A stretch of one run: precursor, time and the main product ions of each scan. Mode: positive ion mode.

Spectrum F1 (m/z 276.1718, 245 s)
146.063 (125) | 147.069 (125) | 159.070 (72) | 162.057 (27) | 172.078 (24) | 174.057 (20) | 175.065 (999) | 176.070 (99) | 178.053 (30) | 186.092 (39) | 188.071 (180) | 189.076 (63) | 202.089 (141) | 203.089 (26) | 216.102 (40) | 230.119 (25) | 274.182 (306)

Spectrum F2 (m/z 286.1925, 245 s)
146.062 (196) | 158.060 (306) | 159.070 (398) | 160.072 (187) | 162.057 (249) | 172.076 (313) | 174.057 (171) | 175.065 (291) | 183.069 (169) | 184.078 (906) | 185.084 (490) | 186.056 (283) | 188.071 (282) | 198.093 (999) | 199.102 (258) | 212.110 (240) | 226.123 (173) | 240.135 (205)

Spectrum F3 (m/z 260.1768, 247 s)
130.066 (23) | 146.062 (183) | 147.070 (238) | 148.073 (24) | 159.068 (24) | 175.066 (999) | 176.069 (170) | 186.057 (75) | 188.071 (246) | 189.079 (74) | 258.154 (44)

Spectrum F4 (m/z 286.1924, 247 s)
146.062 (164) | 158.062 (401) | 159.069 (700) | 160.075 (142) | 162.058 (212) | 172.075 (235) | 175.063 (308) | 176.068 (166) | 183.068 (301) | 184.076 (820) | 185.081 (277) | 186.058 (262) | 196.074 (172) | 198.092 (999) | 199.097 (385) | 200.077 (162) | 212.108 (331) | 240.141 (172)

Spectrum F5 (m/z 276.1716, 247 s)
146.061 (56) | 147.068 (137) | 159.068 (99) | 160.070 (27) | 162.056 (39) | 172.076 (40) | 173.086 (21) | 175.065 (999) | 176.067 (88) | 178.050 (23) | 186.092 (23) | 188.073 (175) | 189.076 (31) | 202.087 (132) | 203.090 (24) | 230.124 (28) | 274.181 (401)

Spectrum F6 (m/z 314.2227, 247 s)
95.088 (95) | 120.046 (135) | 130.066 (180) | 147.067 (129) | 159.071 (507) | 160.072 (306) | 172.075 (91) | 176.075 (189) | 183.070 (85) | 198.097 (98) | 200.109 (180) | 210.090 (403) | 224.118 (98) | 256.182 (85) | 260.060 (104) | 296.202 (999) | 297.204 (230) | 298.217 (104)

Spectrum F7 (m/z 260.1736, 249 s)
130.068 (24) | 133.054 (28) | 146.062 (224) | 147.070 (292) | 148.072 (30) | 162.057 (23) | 174.056 (27) | 175.066 (999) | 176.069 (217) | 186.059 (23) | 188.072 (321) | 189.079 (75)

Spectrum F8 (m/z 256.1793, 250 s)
79.047 (35) | 132.051 (35) | 146.062 (145) | 147.068 (215) | 159.066 (142) | 162.055 (40) | 168.082 (46) | 172.076 (95) | 174.056 (71) | 175.061 (950) | 176.067 (74) | 184.077 (126) | 185.083 (98) | 186.058 (999) | 187.060 (68) | 188.071 (310) | 200.070 (105) | 202.091 (48)

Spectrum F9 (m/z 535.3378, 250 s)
144.049 (32) | 146.056 (38) | 175.063 (120) | 176.075 (34) | 177.074 (37) | 260.081 (34) | 260.165 (999) | 261.167 (138) | 268.164 (34) | 270.188 (31) | 272.196 (29) | 273.183 (113) | 274.182 (600) | 275.181 (64) | 276.162 (356) | 277.163 (145) | 277.258 (43) | 315.332 (43)

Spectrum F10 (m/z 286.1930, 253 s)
146.061 (119) | 158.062 (257) | 159.069 (502) | 160.076 (133) | 162.057 (283) | 172.078 (250) | 175.062 (164) | 176.071 (79) | 183.070 (359) | 184.078 (999) | 185.082 (305) | 186.065 (215) | 188.070 (83) | 198.093 (858) | 199.098 (171) | 212.109 (244) | 226.124 (141) | 240.139 (155)

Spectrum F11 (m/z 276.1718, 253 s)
146.062 (78) | 147.069 (114) | 159.070 (38) | 174.058 (29) | 175.065 (999) | 176.068 (107) | 178.051 (23) | 186.087 (25) | 188.072 (166) | 189.077 (66) | 202.087 (127) | 203.092 (38) | 216.101 (20) | 230.120 (28) | 274.182 (152)

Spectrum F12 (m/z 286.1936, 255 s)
146.061 (92) | 156.080 (91) | 158.061 (236) | 159.069 (512) | 160.076 (120) | 162.057 (214) | 172.077 (251) | 175.063 (190) | 183.070 (321) | 184.078 (920) | 185.083 (289) | 186.064 (178) | 188.073 (90) | 198.093 (999) | 199.098 (170) | 212.109 (199) | 226.123 (90) | 240.140 (166)

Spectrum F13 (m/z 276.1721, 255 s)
130.066 (23) | 146.063 (108) | 147.069 (122) | 159.069 (65) | 162.055 (41) | 174.056 (22) | 175.065 (999) | 176.068 (122) | 178.050 (24) | 186.087 (32) | 188.072 (203) | 189.077 (65) | 202.088 (149) | 203.089 (37) | 230.122 (36) | 274.182 (311)

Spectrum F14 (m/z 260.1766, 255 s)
130.067 (23) | 146.061 (160) | 147.068 (251) | 159.068 (35) | 162.058 (32) | 174.058 (87) | 175.064 (999) | 176.068 (157) | 186.057 (689) | 187.057 (136) | 188.072 (276) | 189.076 (106) | 200.076 (54) | 201.074 (71) | 202.088 (59) | 258.151 (450)

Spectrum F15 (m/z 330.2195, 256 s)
116.051 (159) | 145.057 (94) | 156.080 (186) | 159.069 (345) | 160.069 (112) | 175.059 (224) | 184.076 (266) | 185.082 (144) | 188.071 (162) | 198.088 (122) | 199.103 (117) | 200.105 (127) | 204.068 (184) | 210.088 (179) | 228.104 (142) | 284.164 (97) | 312.197 (999) | 313.207 (219)

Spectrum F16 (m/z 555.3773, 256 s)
116.044 (44) | 158.064 (46) | 160.082 (36) | 175.062 (43) | 244.166 (40) | 259.180 (39) | 270.185 (591) | 271.184 (201) | 272.198 (470) | 273.190 (79) | 274.173 (32) | 276.155 (41) | 277.172 (114) | 284.264 (38) | 286.182 (999) | 287.188 (132) | 288.183 (63) | 406.116 (31)

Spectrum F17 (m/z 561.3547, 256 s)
159.075 (38) | 169.092 (28) | 174.063 (32) | 186.101 (36) | 187.072 (27) | 198.097 (70) | 199.094 (51) | 270.192 (48) | 272.201 (48) | 273.208 (75) | 274.182 (103) | 275.158 (28) | 276.155 (31) | 286.180 (999) | 287.185 (279) | 288.193 (50) | 292.177 (66) | 392.034 (40)

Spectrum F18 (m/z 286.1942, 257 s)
146.062 (116) | 156.081 (95) | 158.061 (296) | 159.069 (557) | 160.075 (120) | 162.057 (209) | 172.076 (323) | 174.057 (103) | 175.064 (157) | 183.068 (374) | 184.078 (980) | 185.083 (281) | 188.071 (97) | 198.092 (999) | 199.096 (224) | 212.107 (180) | 226.124 (115) | 240.139 (188)

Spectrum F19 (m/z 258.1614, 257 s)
146.062 (117) | 147.069 (126) | 174.057 (52) | 175.064 (620) | 176.070 (54) | 186.057 (999) | 187.061 (138) | 188.071 (177) | 189.081 (33) | 200.075 (49) | 201.077 (85) | 202.089 (95)

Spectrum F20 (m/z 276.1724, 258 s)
146.061 (123) | 147.068 (130) | 159.069 (180) | 160.070 (41) | 162.056 (67) | 172.079 (32) | 173.081 (28) | 175.064 (999) | 176.069 (95) | 178.048 (25) | 186.090 (80) | 188.072 (207) | 189.080 (60) | 202.086 (154) | 203.092 (27) | 216.101 (25) | 273.207 (83) | 274.183 (585)

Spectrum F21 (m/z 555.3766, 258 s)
146.064 (21) | 159.067 (33) | 171.997 (22) | 174.060 (41) | 184.078 (46) | 185.085 (21) | 188.066 (22) | 198.082 (25) | 268.182 (44) | 270.187 (590) | 271.188 (128) | 272.201 (332) | 273.213 (45) | 284.196 (71) | 286.181 (999) | 287.185 (147) | 288.196 (47) | 372.027 (30)

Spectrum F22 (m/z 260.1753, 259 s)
130.069 (47) | 146.062 (140) | 147.068 (191) | 148.075 (29) | 160.076 (25) | 174.056 (72) | 175.064 (999) | 176.068 (67) | 186.057 (682) | 187.061 (83) | 188.072 (169) | 189.081 (72) | 200.073 (21) | 201.076 (33) | 202.086 (34) | 258.151 (324)

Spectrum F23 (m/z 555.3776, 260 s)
159.072 (41) | 162.060 (21) | 198.085 (45) | 202.091 (23) | 270.187 (999) | 271.195 (143) | 272.200 (289) | 274.170 (21) | 284.204 (84) | 286.182 (929) | 287.183 (85) | 288.197 (114) | 364.116 (30) | 374.368 (41) | 447.062 (21) | 466.102 (22)

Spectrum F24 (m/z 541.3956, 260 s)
185.085 (25) | 268.164 (26) | 270.187 (999) | 271.192 (239) | 272.201 (557) | 273.207 (61) | 286.177 (89)

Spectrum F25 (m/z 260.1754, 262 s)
133.056 (25) | 146.063 (174) | 147.068 (217) | 148.074 (29) | 159.072 (27) | 174.053 (50) | 175.063 (999) | 176.067 (63) | 177.064 (30) | 184.083 (30) | 186.056 (283) | 187.061 (70) | 188.071 (113) | 189.076 (61) | 190.079 (22) | 200.077 (41) | 202.087 (36) | 258.151 (250)

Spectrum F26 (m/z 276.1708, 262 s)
146.062 (103) | 147.071 (125) | 159.068 (112) | 160.071 (89) | 161.071 (36) | 172.078 (50) | 173.081 (51) | 175.064 (999) | 176.067 (171) | 188.071 (203) | 189.076 (60) | 191.056 (25) | 202.088 (132) | 203.094 (36) | 230.122 (32) | 273.204 (207) | 274.185 (708)

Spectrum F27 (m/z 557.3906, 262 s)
270.186 (999) | 271.190 (183) | 272.201 (618) | 272.291 (28) | 273.204 (86) | 286.181 (620) | 287.184 (205) | 288.197 (222) | 289.205 (85)

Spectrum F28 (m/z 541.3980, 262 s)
184.075 (21) | 185.084 (47) | 270.188 (999) | 271.190 (192) | 272.201 (807) | 273.210 (102) | 286.181 (24)

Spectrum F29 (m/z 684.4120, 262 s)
172.081 (30) | 173.060 (39) | 173.144 (25) | 184.064 (24) | 248.287 (37) | 268.174 (35) | 270.187 (999) | 271.188 (156) | 272.204 (433) | 273.203 (66) | 274.189 (38) | 371.172 (22) | 378.163 (39) | 396.236 (24) | 437.177 (33) | 438.197 (46)

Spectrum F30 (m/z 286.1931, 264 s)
146.062 (88) | 158.061 (220) | 159.070 (999) | 160.073 (132) | 162.056 (365) | 172.077 (329) | 174.055 (85) | 175.064 (219) | 183.069 (213) | 184.077 (580) | 185.082 (154) | 186.085 (231) | 188.071 (78) | 198.093 (597) | 199.097 (131) | 212.107 (111) | 226.124 (76) | 240.141 (83)

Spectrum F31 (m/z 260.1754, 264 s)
129.057 (32) | 133.057 (78) | 146.056 (220) | 147.065 (177) | 148.072 (35) | 159.067 (115) | 162.055 (65) | 173.069 (34) | 174.057 (49) | 175.066 (999) | 176.070 (254) | 186.057 (310) | 187.058 (57) | 188.072 (205) | 189.074 (62) | 200.073 (66) | 202.085 (54) | 258.151 (231)

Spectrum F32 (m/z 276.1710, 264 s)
146.059 (49) | 147.069 (104) | 159.069 (23) | 160.073 (35) | 161.073 (26) | 173.079 (36) | 175.064 (613) | 176.069 (106) | 188.071 (182) | 189.074 (42) | 202.088 (25) | 273.207 (148) | 274.184 (999)

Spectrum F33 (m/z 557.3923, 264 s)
159.071 (24) | 184.070 (38) | 185.080 (23) | 198.096 (21) | 270.186 (999) | 271.191 (222) | 272.202 (527) | 273.204 (112) | 284.191 (43) | 286.062 (26) | 286.182 (943) | 287.185 (191) | 288.195 (389) | 289.199 (92) | 343.094 (20)

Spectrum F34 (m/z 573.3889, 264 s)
159.070 (26) | 162.057 (25) | 286.181 (999) | 287.184 (186) | 288.197 (537) | 289.201 (84)

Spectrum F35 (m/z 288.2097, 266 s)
158.062 (194) | 159.070 (875) | 160.074 (153) | 162.057 (320) | 172.078 (299) | 173.082 (64) | 175.065 (159) | 176.073 (69) | 183.069 (170) | 184.077 (393) | 185.082 (149) | 186.090 (322) | 188.072 (81) | 198.093 (441) | 199.096 (108) | 212.107 (88) | 226.125 (74) | 286.183 (999)

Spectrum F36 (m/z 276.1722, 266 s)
146.058 (46) | 147.069 (121) | 159.066 (57) | 160.074 (37) | 161.073 (28) | 175.064 (695) | 176.067 (117) | 178.052 (33) | 188.074 (125) | 189.080 (22) | 202.087 (55) | 273.208 (125) | 274.184 (999)

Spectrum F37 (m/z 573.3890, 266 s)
159.071 (22) | 184.081 (21) | 286.182 (999) | 287.188 (137) | 288.197 (559) | 289.202 (72)

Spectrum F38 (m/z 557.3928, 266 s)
185.082 (38) | 186.089 (28) | 198.091 (37) | 253.141 (20) | 270.187 (999) | 271.190 (264) | 272.201 (842) | 273.205 (74) | 274.195 (20) | 284.206 (21) | 286.183 (870) | 287.187 (141) | 288.196 (532) | 289.203 (62) | 475.784 (23) | 476.103 (22) | 530.744 (21)

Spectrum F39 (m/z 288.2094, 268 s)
146.061 (69) | 158.062 (191) | 159.070 (905) | 160.074 (123) | 162.057 (317) | 172.077 (236) | 173.084 (64) | 175.065 (207) | 183.069 (159) | 184.078 (446) | 185.083 (131) | 186.090 (291) | 188.072 (89) | 198.094 (449) | 199.097 (135) | 212.110 (76) | 240.140 (60) | 286.182 (999)

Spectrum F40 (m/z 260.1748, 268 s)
106.072 (37) | 130.062 (62) | 146.064 (207) | 147.069 (228) | 148.069 (54) | 158.072 (40) | 162.048 (48) | 175.064 (999) | 176.068 (174) | 186.055 (183) | 187.059 (67) | 188.077 (214) | 189.077 (50) | 203.071 (41) | 214.117 (65) | 231.904 (40) | 242.148 (47) | 258.154 (146)

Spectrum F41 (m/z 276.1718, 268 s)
146.063 (70) | 147.068 (67) | 159.073 (29) | 160.073 (58) | 173.078 (32) | 175.064 (721) | 176.067 (68) | 188.072 (151) | 189.076 (37) | 202.087 (28) | 273.207 (171) | 274.184 (999) | 276.171 (37)

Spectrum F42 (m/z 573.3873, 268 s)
198.095 (23) | 270.183 (23) | 284.202 (31) | 286.183 (999) | 287.186 (141) | 288.197 (466) | 289.200 (132) | 290.200 (26)

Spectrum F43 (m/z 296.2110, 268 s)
84.048 (128) | 159.070 (999) | 160.074 (225) | 162.056 (200) | 172.077 (986) | 173.078 (132) | 184.086 (115) | 185.077 (123) | 196.075 (213) | 197.081 (94) | 198.096 (230) | 199.094 (166) | 200.103 (111) | 210.084 (234) | 212.114 (106) | 222.128 (149) | 224.108 (289) | 226.107 (106)

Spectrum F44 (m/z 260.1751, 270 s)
118.071 (81) | 132.051 (54) | 146.065 (118) | 147.069 (441) | 148.074 (60) | 158.064 (115) | 159.075 (56) | 175.064 (999) | 177.072 (103) | 186.056 (329) | 187.055 (77) | 188.070 (160) | 189.079 (58) | 190.088 (58) | 202.082 (60) | 207.051 (60) | 216.108 (62) | 258.148 (71)

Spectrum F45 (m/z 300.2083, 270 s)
146.064 (82) | 158.064 (54) | 159.070 (263) | 160.077 (76) | 162.057 (116) | 172.076 (247) | 173.088 (78) | 175.065 (38) | 176.076 (30) | 184.072 (56) | 186.090 (90) | 196.075 (27) | 198.093 (82) | 210.088 (35) | 212.108 (73) | 214.127 (34) | 216.100 (59) | 298.218 (999)

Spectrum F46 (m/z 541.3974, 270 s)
185.085 (30) | 270.189 (999) | 271.189 (245) | 272.203 (572) | 273.206 (103)

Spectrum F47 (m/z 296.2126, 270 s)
158.060 (122) | 159.070 (987) | 160.080 (73) | 172.079 (999) | 173.083 (90) | 174.085 (49) | 184.071 (123) | 185.077 (75) | 186.088 (55) | 196.079 (60) | 197.085 (74) | 198.085 (77) | 199.102 (77) | 200.107 (64) | 211.096 (83) | 224.099 (52) | 228.137 (78) | 282.205 (48)

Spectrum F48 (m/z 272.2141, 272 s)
130.068 (24) | 146.062 (32) | 158.063 (31) | 159.071 (999) | 160.074 (206) | 168.083 (80) | 172.078 (700) | 173.084 (155) | 184.078 (559) | 185.084 (366) | 186.090 (134) | 198.093 (35) | 270.188 (600)

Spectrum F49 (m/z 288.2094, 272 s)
144.046 (49) | 146.062 (54) | 147.069 (76) | 158.062 (128) | 159.070 (999) | 160.074 (122) | 162.057 (346) | 172.077 (242) | 173.083 (78) | 175.065 (553) | 176.070 (94) | 186.091 (353) | 187.096 (42) | 188.073 (169) | 198.093 (57) | 214.122 (48) | 270.190 (73) | 286.182 (212)

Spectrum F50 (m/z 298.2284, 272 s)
146.061 (72) | 158.061 (59) | 159.070 (999) | 160.075 (118) | 162.056 (78) | 172.078 (596) | 173.084 (162) | 175.069 (95) | 183.070 (56) | 184.077 (174) | 186.091 (96) | 188.070 (85) | 196.078 (65) | 198.091 (166) | 199.098 (58) | 210.091 (77) | 212.108 (78) | 296.202 (344)

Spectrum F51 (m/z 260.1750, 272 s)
104.053 (55) | 130.063 (32) | 146.063 (72) | 147.067 (257) | 160.074 (28) | 172.072 (31) | 174.051 (32) | 175.063 (999) | 176.072 (61) | 186.060 (108) | 188.074 (140) | 189.084 (46) | 190.092 (28) | 200.112 (28) | 202.091 (29) | 218.118 (30) | 222.128 (32) | 258.155 (75)

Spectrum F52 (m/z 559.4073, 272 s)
270.186 (324) | 271.185 (61) | 272.202 (999) | 273.206 (164) | 274.207 (38) | 286.186 (40) | 288.196 (583) | 289.199 (87)

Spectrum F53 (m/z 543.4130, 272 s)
270.187 (373) | 271.192 (63) | 272.204 (999) | 273.204 (211) | 288.196 (82)

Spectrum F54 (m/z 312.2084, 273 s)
104.053 (102) | 158.058 (139) | 159.069 (448) | 162.054 (183) | 172.077 (96) | 175.066 (125) | 176.067 (158) | 183.071 (92) | 184.077 (999) | 185.085 (194) | 186.077 (81) | 188.076 (108) | 196.077 (323) | 198.093 (194) | 210.082 (102) | 224.107 (162) | 238.118 (96) | 254.150 (90)

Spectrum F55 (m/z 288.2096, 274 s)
130.066 (34) | 146.062 (64) | 147.068 (65) | 158.062 (126) | 159.070 (999) | 160.072 (117) | 162.057 (314) | 172.078 (260) | 173.083 (39) | 175.065 (423) | 176.070 (87) | 186.092 (348) | 187.096 (40) | 188.073 (110) | 200.107 (36) | 214.123 (47) | 270.186 (76) | 286.182 (83)

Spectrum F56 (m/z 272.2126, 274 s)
130.065 (27) | 147.067 (45) | 158.065 (31) | 159.069 (999) | 160.072 (120) | 168.082 (61) | 172.076 (360) | 173.081 (159) | 174.062 (22) | 175.062 (166) | 184.077 (402) | 185.084 (376) | 186.076 (80) | 187.088 (27) | 188.068 (43) | 198.088 (21) | 270.186 (644)

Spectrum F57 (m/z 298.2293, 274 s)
158.061 (58) | 159.070 (999) | 160.072 (117) | 162.057 (36) | 172.077 (704) | 173.082 (191) | 175.064 (41) | 177.043 (32) | 183.069 (54) | 184.077 (114) | 185.082 (52) | 186.090 (85) | 198.094 (113) | 199.097 (44) | 200.104 (38) | 210.092 (57) | 212.107 (98) | 296.204 (226)

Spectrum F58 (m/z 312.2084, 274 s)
158.063 (128) | 159.070 (429) | 160.076 (84) | 162.054 (112) | 172.077 (180) | 174.057 (85) | 175.062 (248) | 176.070 (92) | 183.071 (86) | 184.076 (999) | 185.083 (369) | 186.087 (180) | 188.071 (85) | 196.077 (154) | 198.094 (130) | 199.103 (114) | 210.095 (81) | 224.110 (99)

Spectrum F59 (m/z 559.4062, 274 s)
159.067 (53) | 172.078 (42) | 270.184 (341) | 271.179 (77) | 272.199 (584) | 273.205 (114) | 274.184 (68) | 275.055 (29) | 286.170 (37) | 288.081 (42) | 288.196 (999) | 289.198 (255) | 297.010 (38) | 298.214 (38) | 305.016 (42) | 314.258 (46) | 391.076 (30) | 428.247 (34)

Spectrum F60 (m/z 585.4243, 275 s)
172.078 (44) | 197.075 (27) | 212.107 (24) | 272.206 (33) | 288.195 (418) | 289.200 (124) | 291.205 (21) | 293.986 (26) | 296.201 (226) | 297.204 (68) | 298.216 (999) | 299.220 (162) | 300.199 (120) | 312.194 (47)

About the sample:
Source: Pseudomonas aeruginosa
Instrument: microTOF LC
Sample: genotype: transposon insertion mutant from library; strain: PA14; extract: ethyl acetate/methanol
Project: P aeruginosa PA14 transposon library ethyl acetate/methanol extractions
